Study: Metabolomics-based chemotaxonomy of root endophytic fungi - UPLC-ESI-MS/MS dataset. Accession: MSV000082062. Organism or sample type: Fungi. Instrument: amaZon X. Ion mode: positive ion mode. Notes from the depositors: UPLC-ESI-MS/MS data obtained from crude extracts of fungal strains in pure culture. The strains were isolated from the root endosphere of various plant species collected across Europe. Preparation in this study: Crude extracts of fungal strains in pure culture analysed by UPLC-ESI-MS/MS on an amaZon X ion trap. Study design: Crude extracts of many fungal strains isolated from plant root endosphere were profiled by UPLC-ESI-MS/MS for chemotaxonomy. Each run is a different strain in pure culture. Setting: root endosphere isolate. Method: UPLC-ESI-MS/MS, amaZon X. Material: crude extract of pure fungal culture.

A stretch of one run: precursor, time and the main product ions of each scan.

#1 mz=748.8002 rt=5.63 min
306.014/0.02
339.043/0.01
366.135/0.05
367.087/0.01
380.202/0.06
381.090/0.02
398.124/0.06
399.173/0.03
427.137/0.02
440.116/0.06
441.058/0.01
498.898/0.01
526.168/0.06
526.348/0.01
527.266/0.05
528.317/0.02
533.897/0.01
542.186/0.01
547.523/0.01
571.221/0.01
602.293/1.00
602.604/0.03
603.293/0.47
604.282/0.09
686.088/0.01
688.354/0.18
689.362/0.05
689.552/0.02
695.089/0.01
716.303/0.01
729.287/0.02
730.103/0.01
730.290/0.01
730.982/0.02
731.282/0.03
732.379/0.05

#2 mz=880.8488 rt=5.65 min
367.991/0.27
397.098/0.26
412.117/0.21
416.156/0.20
439.900/0.25
500.836/0.32
510.767/0.19
550.053/0.16
553.053/0.29
558.244/0.16
595.116/0.21
596.022/0.18
629.804/0.23
653.616/0.18
657.272/0.23
669.094/0.28
669.245/0.24
686.116/0.16
707.607/0.21
734.447/0.73
735.360/1.00
735.667/0.34
750.147/0.23
751.053/0.16
789.398/0.20
819.241/0.18
820.147/0.16
835.408/0.22
843.027/0.18
850.214/0.16
861.124/0.33
861.388/0.34
861.745/0.22
862.315/0.37
863.289/0.48
864.201/0.30

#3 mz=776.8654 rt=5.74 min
366.103/0.02
366.311/0.01
380.076/0.04
380.241/0.02
381.241/0.02
398.165/0.18
399.211/0.05
412.064/0.02
426.144/0.03
440.402/0.01
526.389/0.02
560.328/0.04
561.229/0.02
589.314/0.02
596.375/0.02
597.178/0.02
619.199/0.04
630.347/1.00
631.320/0.51
632.403/0.13
662.460/0.02
671.147/0.01
688.402/0.03
705.517/0.03
706.430/0.03
712.303/0.01
717.493/0.02
721.303/0.02
730.055/0.02
734.378/0.02
741.647/0.02
748.488/0.02
749.491/0.01
757.152/0.02
758.064/0.01
758.257/0.02

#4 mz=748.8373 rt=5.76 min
277.979/0.11
304.925/0.14
332.928/0.09
391.955/0.11
398.103/0.15
412.178/0.15
418.940/0.10
455.959/0.15
487.959/0.10
509.116/0.15
514.834/0.12
524.928/0.09
535.084/0.14
549.991/0.12
564.063/0.21
576.022/0.11
576.337/0.25
580.209/0.13
583.273/0.17
590.214/0.13
600.212/0.10
602.276/1.00
603.178/0.18
603.502/0.28
647.178/0.10
648.459/0.16
688.666/0.18
706.838/0.24
710.992/0.19
718.022/0.18
729.033/0.12
729.478/0.17
729.956/0.17
730.306/0.26
731.322/0.25
732.098/0.11

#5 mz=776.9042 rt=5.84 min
315.898/0.06
322.990/0.04
328.928/0.04
337.991/0.04
341.116/0.05
342.897/0.07
380.022/0.10
398.107/0.36
399.120/0.13
456.116/0.05
465.928/0.06
508.991/0.05
514.397/0.04
544.101/0.09
560.115/0.04
573.053/0.05
588.136/0.05
594.284/0.05
630.312/1.00
630.650/0.14
631.293/0.43
631.566/0.11
632.397/0.07
633.371/0.12
689.273/0.05
690.200/0.04
698.178/0.04
700.137/0.05
706.959/0.04
721.392/0.14
726.928/0.04
733.678/0.09
757.267/0.04
758.204/0.07
758.408/0.08
760.255/0.10

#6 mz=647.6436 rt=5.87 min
265.991/0.02
331.928/0.02
425.866/0.02
463.115/0.02
472.115/0.05
473.058/0.04
484.103/0.02
500.260/0.07
506.014/0.02
507.164/0.02
516.108/0.02
518.023/0.02
528.089/0.04
534.077/0.05
550.960/0.02
555.201/0.02
557.209/0.27
557.436/0.04
558.274/0.07
559.209/0.05
575.216/0.07
577.306/0.02
583.279/0.04
585.242/0.14
586.091/0.05
601.232/0.19
602.257/0.04
603.250/1.00
604.235/0.23
605.109/0.02
611.292/0.09
619.262/0.12
620.233/0.03
629.273/0.64
630.230/0.32
631.227/0.07

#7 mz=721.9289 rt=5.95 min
213.022/0.26
226.928/0.06
229.103/0.09
251.045/0.14
252.958/0.08
254.835/0.07
268.998/0.08
270.015/0.13
272.835/0.06
279.001/0.17
289.033/0.08
297.031/0.17
314.988/0.19
339.035/0.06
377.020/0.35
377.185/0.07
377.979/0.06
379.088/0.06
380.240/0.06
395.071/0.46
397.164/0.11
413.106/0.25
415.095/0.13
525.116/0.07
557.220/0.11
561.212/0.08
575.171/0.17
576.164/0.11
623.350/0.09
673.161/0.06
675.178/0.06
676.184/0.07
703.334/1.00
704.309/0.61
705.282/0.27
720.374/0.08

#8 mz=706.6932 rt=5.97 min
228.928/0.03
264.959/0.02
271.079/0.03
324.990/0.03
325.216/0.02
367.897/0.03
380.158/0.05
381.165/0.03
397.003/0.05
398.164/0.31
399.090/0.09
399.301/0.04
478.042/0.05
479.892/0.03
502.055/0.03
505.240/0.03
534.085/0.03
560.242/1.00
561.321/0.34
562.269/0.14
565.866/0.03
587.460/0.03
587.867/0.03
588.578/0.04
589.134/0.10
589.389/0.04
607.292/0.04
620.056/0.03
643.178/0.02
661.399/0.02
669.085/0.03
671.226/0.08
671.649/0.04
687.172/0.05
689.048/0.03
689.488/0.04

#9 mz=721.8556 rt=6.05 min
211.053/0.19
238.959/0.17
241.022/0.21
245.212/0.21
251.149/0.26
253.928/0.25
266.927/0.34
332.897/0.22
379.085/0.16
388.879/0.27
389.934/0.19
396.091/0.15
397.194/0.38
414.164/0.21
449.474/0.16
452.460/0.17
456.084/0.16
456.960/0.16
501.084/0.19
507.979/0.20
574.366/0.17
575.181/0.15
576.237/0.18
577.281/0.45
634.216/0.20
641.213/0.16
660.554/0.17
676.307/0.16
677.176/0.32
686.289/0.41
700.305/0.32
702.234/0.20
703.326/1.00
704.195/0.39
704.430/0.57
705.289/0.57

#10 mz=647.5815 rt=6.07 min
302.034/0.03
315.871/0.02
360.949/0.04
387.036/0.04
472.126/0.02
472.991/0.02
500.212/0.07
501.147/0.04
506.101/0.05
508.056/0.04
516.118/0.04
528.266/0.03
541.295/0.03
557.195/0.27
558.166/0.03
575.205/0.08
576.149/0.03
583.142/0.02
585.287/0.16
586.180/0.05
586.452/0.02
601.294/0.19
602.260/0.06
603.227/0.96
604.258/0.25
605.151/0.02
605.335/0.03
610.084/0.02
611.275/0.13
612.300/0.06
619.303/0.18
620.290/0.06
628.346/0.03
629.270/1.00
630.227/0.23
631.186/0.06

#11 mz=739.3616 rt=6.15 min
211.031/0.02
253.077/0.19
254.094/0.02
255.063/0.02
271.063/0.16
272.087/0.03
273.039/0.02
355.027/0.02
395.134/0.11
397.083/0.02
412.142/0.04
413.089/0.18
414.200/0.02
430.128/0.05
431.102/0.17
432.149/0.04
433.019/0.04
575.288/0.07
576.191/0.05
577.293/0.06
578.165/0.02
578.626/0.02
579.177/0.17
580.174/0.08
592.252/0.03
593.186/0.24
593.282/0.04
594.230/0.09
662.924/0.02
663.245/0.10
664.325/0.06
703.167/0.02
719.375/0.06
720.291/0.03
721.335/1.00
722.304/0.24

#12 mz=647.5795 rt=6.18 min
258.992/0.06
283.053/0.04
294.243/0.04
348.101/0.04
387.007/0.04
429.116/0.05
440.960/0.04
461.997/0.04
465.023/0.09
500.395/0.05
504.084/0.06
506.142/0.13
516.023/0.04
524.899/0.10
544.054/0.04
557.168/0.15
557.297/0.04
558.121/0.10
559.115/0.05
569.085/0.05
575.262/0.09
583.150/0.04
585.292/0.22
586.302/0.14
601.204/0.17
602.217/0.10
603.247/1.00
604.236/0.59
605.196/0.06
611.305/0.13
615.256/0.05
619.313/0.26
628.234/0.05
629.236/0.64
630.328/0.27
631.071/0.04

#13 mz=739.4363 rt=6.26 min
252.994/0.19
271.043/0.43
297.116/0.20
338.038/0.11
380.898/0.19
389.303/0.10
396.220/0.34
412.062/0.20
413.082/0.59
414.918/0.11
430.187/0.22
431.082/0.49
432.053/0.11
442.834/0.13
444.022/0.11
461.900/0.11
494.168/0.13
575.264/0.43
577.390/0.22
578.965/0.16
592.242/0.13
593.312/0.37
594.181/0.21
601.929/0.17
606.929/0.16
608.230/0.14
638.116/0.24
651.804/0.20
652.086/0.12
678.053/0.11
685.361/0.10
704.158/0.17
720.294/0.12
721.316/1.00
721.917/0.20
722.378/0.11

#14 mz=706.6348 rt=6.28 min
246.959/0.04
248.855/0.04
251.061/0.06
375.120/0.05
377.866/0.04
380.090/0.08
397.891/0.04
398.182/0.28
399.087/0.13
427.890/0.04
431.022/0.04
431.766/0.04
455.976/0.04
456.883/0.10
471.864/0.04
529.084/0.05
533.244/0.04
538.022/0.05
539.022/0.05
549.915/0.04
554.178/0.04
560.253/1.00
561.305/0.53
562.313/0.08
587.055/0.05
589.206/0.26
611.179/0.05
643.992/0.05
662.196/0.06
675.073/0.07
687.021/0.05
687.269/0.10
688.215/0.06
689.145/0.09
690.087/0.09
690.393/0.04

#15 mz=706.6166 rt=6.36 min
304.977/0.04
331.835/0.03
347.835/0.04
375.830/0.03
380.064/0.05
393.397/0.05
398.121/0.20
399.159/0.13
402.897/0.03
445.073/0.03
454.211/0.04
460.918/0.06
470.678/0.03
472.044/0.07
487.068/0.08
488.243/0.04
522.046/0.05
550.114/0.05
554.057/0.04
555.929/0.03
560.276/1.00
561.293/0.51
562.161/0.03
607.115/0.03
607.999/0.04
621.968/0.15
626.066/0.03
633.272/0.04
664.181/0.03
670.029/0.03
673.156/0.05
687.248/0.06
687.531/0.04
688.165/0.07
689.089/0.05
698.928/0.08

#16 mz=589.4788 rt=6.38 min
208.973/0.13
239.116/0.12
260.867/0.10
265.959/0.11
306.983/0.18
320.772/0.10
321.030/0.08
321.779/0.20
321.989/0.40
322.679/0.24
332.147/0.09
356.053/0.10
388.990/0.16
392.116/0.20
393.000/1.00
393.749/0.08
397.209/0.12
431.025/0.17
462.023/0.09
477.034/0.32
478.084/0.09
486.117/0.43
489.031/0.10
494.022/0.11
505.832/0.26
506.150/0.27
542.866/0.10
553.107/0.12
556.146/0.08
569.959/0.09
570.204/0.08
570.351/0.09
571.178/0.13
572.183/0.20
573.213/0.12
573.431/0.08

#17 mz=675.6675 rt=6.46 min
415.119/0.02
416.022/0.02
443.072/0.03
459.104/0.02
490.029/0.02
490.250/0.02
491.127/0.02
500.186/0.02
528.224/0.08
529.218/0.03
534.263/0.04
569.246/0.02
585.236/0.19
585.495/0.02
586.276/0.05
586.517/0.02
587.280/0.02
597.088/0.03
603.288/0.07
604.396/0.02
611.273/0.04
613.255/0.17
614.333/0.05
629.352/0.13
630.300/0.09
631.303/1.00
632.273/0.23
633.261/0.08
639.276/0.08
640.412/0.02
647.326/0.19
648.320/0.03
649.400/0.02
657.293/0.76
658.308/0.23
659.269/0.07

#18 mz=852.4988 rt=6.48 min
311.970/0.11
368.928/0.09
370.048/0.12
398.015/0.16
398.242/0.18
399.067/0.09
435.109/0.09
451.083/0.13
453.929/0.13
476.397/0.08
476.959/0.09
511.778/0.10
567.865/0.13
648.334/0.10
681.085/0.08
690.180/0.08
693.078/0.14
706.350/1.00
707.370/0.48
708.447/0.12
720.121/0.08
739.252/0.09
754.460/0.09
772.241/0.11
785.209/0.11
788.392/0.15
814.241/0.17
815.053/0.08
817.414/0.09
832.769/0.12
833.098/0.20
833.326/0.24
834.279/0.29
835.406/0.25
836.364/0.15
850.449/0.10

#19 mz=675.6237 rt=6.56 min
321.289/0.07
346.803/0.08
368.835/0.05
454.897/0.05
458.983/0.08
461.061/0.08
486.803/0.05
500.147/0.06
500.382/0.08
511.741/0.07
528.240/0.07
534.104/0.05
585.353/0.13
586.225/0.08
587.365/0.12
600.178/0.05
603.201/0.05
611.118/0.09
613.137/0.08
626.023/0.09
629.387/0.11
630.298/0.10
631.248/0.91
632.089/0.06
632.281/0.10
640.281/0.08
641.022/0.06
643.117/0.06
647.298/0.13
648.339/0.07
649.171/0.17
655.791/0.05
657.264/1.00
658.264/0.46
659.329/0.12
660.115/0.06

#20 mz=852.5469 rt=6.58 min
272.835/0.10
388.461/0.12
398.159/0.13
439.178/0.07
450.804/0.07
471.056/0.07
489.937/0.08
490.921/0.08
511.041/0.08
552.044/0.08
609.366/0.08
616.054/0.07
634.160/0.07
697.617/0.10
705.002/0.07
706.344/1.00
707.442/0.35
722.245/0.07
727.302/0.17
741.300/0.07
766.421/0.13
773.303/0.08
787.023/0.07
790.347/0.07
799.336/0.10
800.403/0.07
806.285/0.16
815.464/0.19
816.203/0.15
816.389/0.08
817.241/0.13
817.544/0.07
833.321/0.36
834.295/0.37
835.311/0.31
835.482/0.10

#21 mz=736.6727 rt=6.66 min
296.147/0.10
367.897/0.10
386.866/0.08
393.145/0.18
396.222/0.16
408.903/0.09
411.112/0.17
412.114/0.14
428.116/0.18
430.080/0.15
433.988/0.08
478.867/0.09
520.117/0.09
548.209/0.09
569.301/0.08
573.184/0.12
590.253/0.11
592.227/0.22
593.317/0.09
615.091/0.11
619.397/0.09
636.155/0.10
642.241/0.10
653.490/0.14
673.112/0.13
687.157/0.11
691.085/0.10
692.261/0.13
699.267/0.11
700.082/0.10
701.391/0.09
717.265/0.50
718.114/0.17
718.304/0.16
719.299/1.00
720.389/0.38

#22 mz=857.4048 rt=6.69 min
385.772/0.03
387.098/0.03
408.044/0.03
436.998/0.03
438.930/0.05
439.954/1.00
440.920/0.15
455.859/0.04
493.037/0.04
497.053/0.04
511.050/0.08
530.114/0.04
704.366/0.11
705.330/0.03
717.174/0.05
739.302/0.03
765.245/0.05
783.301/0.04
784.339/0.06
789.260/0.04
792.161/0.03
801.445/0.11
802.315/0.05
807.185/0.05
819.092/0.03
819.390/0.09
821.440/0.08
822.397/0.07
825.299/0.03
837.462/0.19
838.266/0.13
839.335/0.45
839.605/0.03
840.378/0.28
841.314/0.09
855.437/0.06

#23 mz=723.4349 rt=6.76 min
212.803/0.26
283.015/0.31
287.022/0.25
309.836/0.28
367.959/0.26
377.084/0.31
380.185/0.44
381.918/0.61
397.227/0.77
400.153/0.26
401.959/0.28
404.053/0.26
414.023/0.31
415.108/0.62
429.928/0.28
480.844/0.31
515.807/0.28
528.115/0.26
562.024/0.25
577.207/0.67
578.149/0.56
609.179/0.32
640.147/0.30
642.085/0.37
661.258/0.42
662.117/0.41
674.774/0.31
677.261/0.30
679.205/0.36
687.085/0.31
688.010/0.25
703.556/0.32
704.146/1.00
705.277/0.50
706.283/0.31
707.278/0.67

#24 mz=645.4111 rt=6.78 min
243.178/0.10
359.082/0.12
389.053/0.11
390.960/0.08
400.944/0.08
421.209/0.07
443.107/0.15
444.197/0.12
445.147/0.11
461.109/0.12
465.109/0.09
477.959/0.09
485.901/0.11
501.016/0.08
504.074/0.49
513.115/0.10
514.164/0.29
527.917/0.07
528.230/0.17
529.234/0.12
532.133/0.16
582.303/0.07
599.255/0.40
600.326/0.15
601.326/0.10
603.075/0.09
603.277/0.08
609.241/0.19
617.242/1.00
617.416/0.14
618.289/0.31
626.162/0.14
627.216/0.55
627.323/0.07
628.245/0.22
629.311/0.17

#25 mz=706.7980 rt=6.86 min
302.959/0.04
305.931/0.04
319.022/0.06
343.178/0.04
367.227/0.06
380.156/0.06
381.174/0.06
396.053/0.08
398.185/0.39
399.164/0.09
418.110/0.04
423.930/0.04
468.915/0.04
479.121/0.04
519.200/0.08
521.835/0.06
547.241/0.04
548.834/0.04
560.270/1.00
561.250/0.29
561.369/0.06
562.266/0.17
576.264/0.05
578.255/0.10
616.053/0.04
643.241/0.04
653.190/0.11
669.146/0.06
673.332/0.04
674.397/0.04
675.120/0.04
687.157/0.06
688.060/0.09
689.066/0.08
689.331/0.06
690.179/0.05

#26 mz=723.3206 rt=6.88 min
317.928/0.17
319.748/0.27
322.928/0.17
333.053/0.16
339.023/0.17
363.834/0.14
377.119/0.14
400.741/0.17
410.897/0.22
412.929/0.22
414.902/0.50
423.267/0.16
423.680/0.14
441.881/0.26
477.872/0.15
500.826/0.18
558.335/0.15
576.366/0.20
577.307/0.22
587.990/0.16
633.245/0.23
641.835/0.38
652.241/0.17
658.147/0.15
661.408/0.22
662.275/0.23
677.027/0.16
681.215/0.19
686.091/0.14
687.400/0.21
690.577/0.18
704.299/1.00
704.469/0.30
705.265/0.26
705.851/0.14
706.213/0.51

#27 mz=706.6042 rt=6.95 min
226.928/0.04
284.085/0.05
291.970/0.04
324.990/0.04
350.928/0.04
363.834/0.05
380.050/0.08
398.106/0.16
398.308/0.08
399.191/0.11
399.422/0.04
400.135/0.04
423.957/0.04
445.043/0.05
453.209/0.03
483.028/0.04
503.835/0.04
525.209/0.04
533.178/0.04
534.113/0.04
560.235/1.00
561.287/0.37
602.022/0.07
606.679/0.04
614.179/0.04
638.284/0.06
646.022/0.04
661.679/0.04
670.057/0.04
671.115/0.05
678.293/0.05
687.088/0.07
687.269/0.08
688.125/0.05
688.412/0.06
689.193/0.06

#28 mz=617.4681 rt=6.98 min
207.147/0.08
209.043/0.24
250.959/0.07
255.084/0.08
273.027/0.07
289.776/0.12
293.830/0.21
305.022/0.11
308.023/0.12
315.022/0.13
321.193/0.08
321.339/0.07
321.930/0.57
322.832/0.14
324.054/0.11
335.898/0.07
378.897/0.09
392.977/0.11
409.032/0.23
415.022/0.09
419.868/0.08
420.353/0.09
421.041/1.00
422.032/0.32
452.990/0.08
496.223/0.13
502.084/0.11
551.084/0.12
558.209/0.16
580.054/0.08
581.201/0.12
588.147/0.08
595.711/0.06
599.219/0.41
600.279/0.08
601.120/0.07

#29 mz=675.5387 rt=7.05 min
199.928/0.09
250.242/0.10
345.961/0.10
369.886/0.13
371.959/0.10
382.866/0.11
419.928/0.10
426.907/0.12
432.084/0.09
440.992/0.11
481.305/0.12
485.038/0.11
487.958/0.19
522.866/0.13
529.116/0.08
559.178/0.08
575.180/0.09
585.128/0.19
588.897/0.24
589.960/0.14
602.179/0.10
603.242/0.14
603.571/0.25
613.315/0.37
614.245/0.19
629.331/0.13
631.257/1.00
632.246/0.16
632.398/0.09
639.146/0.19
644.960/0.10
648.552/0.11
656.174/0.11
657.327/0.62
658.269/0.46
658.472/0.08

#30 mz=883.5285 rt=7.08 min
248.116/0.09
328.774/0.11
330.898/0.10
368.066/0.10
383.912/0.15
410.960/0.12
423.914/0.42
425.051/0.09
429.077/1.00
430.257/0.11
458.282/0.18
480.106/0.10
480.993/0.13
498.118/0.11
527.083/0.11
540.145/0.16
552.356/0.11
591.193/0.32
592.119/0.18
613.026/0.15
670.299/0.10
678.210/0.10
694.158/0.12
719.178/0.12
737.344/0.32
765.472/0.11
802.253/0.12
840.299/0.17
848.257/0.30
864.072/0.23
864.382/0.15
865.203/0.21
865.498/0.18
866.265/0.15
866.450/0.11
867.454/0.26

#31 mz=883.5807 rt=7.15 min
329.117/0.07
348.975/0.08
382.928/0.06
396.181/0.12
396.967/0.08
398.941/0.06
411.090/0.22
412.122/0.06
423.928/0.08
429.121/1.00
430.139/0.20
440.804/0.07
557.121/0.08
566.117/0.09
574.168/0.10
575.128/0.09
591.248/0.48
621.272/0.07
672.241/0.15
678.084/0.06
682.053/0.09
708.241/0.06
731.344/0.07
738.233/0.07
739.147/0.07
820.457/0.12
836.321/0.10
848.275/0.08
850.616/0.08
852.772/0.13
863.826/0.08
864.143/0.09
864.367/0.10
865.361/0.15
866.061/0.09
866.355/0.19

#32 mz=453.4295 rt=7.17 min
148.958/0.13
150.897/0.32
166.960/0.29
217.020/0.07
224.115/0.13
241.052/0.20
242.928/0.39
251.053/0.11
264.927/0.07
267.056/0.16
267.865/0.15
272.959/0.21
275.115/0.12
276.959/0.13
277.895/0.09
283.022/0.31
285.022/0.24
287.022/0.14
293.959/0.15
302.803/0.17
303.028/0.18
310.869/0.15
311.991/0.18
313.083/0.07
319.022/0.35
329.115/0.12
339.020/0.08
348.084/0.16
372.927/0.08
390.211/0.07
405.058/0.15
409.128/0.32
433.896/0.13
434.985/1.00
435.915/0.40
437.053/0.16

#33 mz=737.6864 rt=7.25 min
248.964/0.21
262.866/0.20
326.022/0.25
347.993/0.24
384.031/0.22
411.037/0.61
411.972/0.41
421.116/0.27
429.125/0.37
430.014/0.30
430.170/0.24
443.950/0.31
455.184/0.34
462.182/0.23
488.594/0.63
527.040/0.20
531.991/0.29
540.149/0.21
552.022/0.23
553.092/0.22
579.054/0.24
592.307/0.85
604.152/0.30
605.969/0.20
660.085/0.20
661.254/0.20
678.054/0.30
690.094/0.23
700.223/0.32
718.143/0.39
718.391/0.25
719.188/0.96
719.401/0.40
720.288/1.00
721.016/0.42
721.389/0.26

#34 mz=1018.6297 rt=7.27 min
398.127/0.18
413.059/0.36
514.137/0.11
545.179/0.07
558.080/0.08
560.225/0.18
564.961/0.08
626.099/0.09
626.320/0.10
627.271/0.50
628.209/0.16
629.187/0.15
644.056/0.08
659.085/0.07
691.044/0.07
704.392/1.00
705.237/0.19
705.510/0.08
706.059/0.08
795.402/0.08
832.286/0.09
832.742/0.09
844.436/0.10
846.522/0.12
872.654/0.16
888.637/0.07
954.753/0.10
971.678/0.13
983.520/0.10
984.499/0.07
998.389/0.07
998.691/0.09
999.221/0.22
999.623/0.28
1000.589/0.18
1016.656/0.63

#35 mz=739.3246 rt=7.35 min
223.060/0.08
226.889/0.08
251.059/0.08
269.046/0.08
281.086/0.07
341.038/0.07
359.159/0.05
365.928/0.06
377.140/0.36
378.096/0.07
392.816/0.05
395.097/0.29
396.050/0.11
411.116/0.06
412.120/0.08
413.133/0.39
413.983/0.09
429.164/0.20
431.064/0.12
534.106/0.06
557.058/0.05
558.198/0.06
559.240/0.06
560.260/0.07
575.220/0.06
577.190/0.08
592.246/0.08
593.245/0.06
646.898/0.05
702.890/0.05
703.337/1.00
704.389/0.42
719.300/0.17
720.261/0.14
721.352/0.43
722.297/0.16

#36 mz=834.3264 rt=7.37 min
318.895/0.21
328.975/0.20
346.993/0.22
366.990/0.20
413.082/0.20
467.956/0.20
477.077/0.20
517.937/0.20
543.116/0.20
612.283/0.33
629.967/0.37
647.273/0.53
647.929/0.26
649.157/0.57
652.199/0.23
661.320/0.23
671.815/0.33
672.161/0.39
673.133/0.62
687.158/0.22
698.137/0.30
732.366/0.29
755.209/0.20
756.429/0.20
765.241/0.19
785.367/0.19
789.518/0.22
799.222/0.41
802.284/0.24
803.339/0.30
815.314/0.94
816.208/1.00
816.466/0.54
817.263/0.97
818.307/0.26
832.306/0.20

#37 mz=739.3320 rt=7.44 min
260.924/0.15
268.910/0.14
317.866/0.30
332.991/0.15
377.111/0.33
378.264/0.19
396.109/0.21
397.114/0.21
411.230/0.19
411.974/0.27
412.959/0.39
414.992/0.17
429.899/0.17
463.032/0.27
463.870/0.16
473.022/0.23
474.116/0.18
480.959/0.15
522.805/0.16
557.198/0.21
576.226/0.28
592.385/0.27
646.573/0.14
658.133/0.23
686.366/0.17
688.055/0.16
691.616/0.20
703.293/1.00
704.185/0.23
704.385/0.29
708.147/0.14
719.566/0.31
719.929/0.24
720.309/0.56
721.319/0.35
722.273/0.22

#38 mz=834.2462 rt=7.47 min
256.960/0.13
318.824/0.26
369.131/0.13
443.871/0.21
444.033/0.18
444.795/0.14
485.932/0.33
487.899/0.17
503.788/0.12
507.160/0.12
612.308/0.13
630.089/0.19
631.136/0.24
646.131/0.26
647.928/0.17
671.783/0.12
672.116/0.73
673.066/0.18
691.195/0.12
698.209/0.27
703.309/0.17
733.299/0.21
749.171/0.15
752.053/0.15
780.305/0.12
797.210/0.23
797.675/0.16
798.100/0.12
799.322/0.14
803.176/0.13
814.225/0.26
815.182/0.22
815.343/0.16
815.553/0.16
816.339/1.00
817.277/0.56

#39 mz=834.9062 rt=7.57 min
300.920/0.04
317.934/0.10
318.900/0.09
344.938/0.05
425.959/0.07
426.965/0.05
443.517/0.03
443.924/0.28
444.966/0.10
485.930/0.19
486.742/0.03
487.077/0.04
612.072/0.11
612.282/0.06
613.102/0.06
629.111/0.04
630.135/0.21
630.454/0.03
630.934/0.09
631.176/0.09
648.227/0.26
649.008/0.05
649.232/0.04
650.035/0.03
653.865/0.03
654.101/0.08
655.188/0.04
671.246/0.04
672.154/1.00
673.117/0.35
698.152/0.25
699.178/0.08
780.040/0.06
816.422/0.18
817.379/0.14
818.428/0.03

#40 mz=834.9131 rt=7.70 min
320.968/0.15
367.048/0.09
384.995/0.08
411.059/0.08
443.979/0.30
445.000/0.17
447.040/0.17
485.971/0.33
612.178/0.12
629.090/0.15
630.051/0.23
631.101/0.13
632.265/0.09
634.201/0.08
648.161/0.20
649.215/0.35
650.258/0.15
651.157/0.95
652.167/0.25
654.029/0.07
672.156/0.65
673.203/0.33
698.096/0.10
719.267/0.24
720.230/0.15
721.215/0.18
797.324/0.16
798.370/0.09
798.823/0.08
799.316/0.14
800.271/0.09
814.866/0.17
815.327/0.87
816.332/0.65
817.333/1.00
818.433/0.13
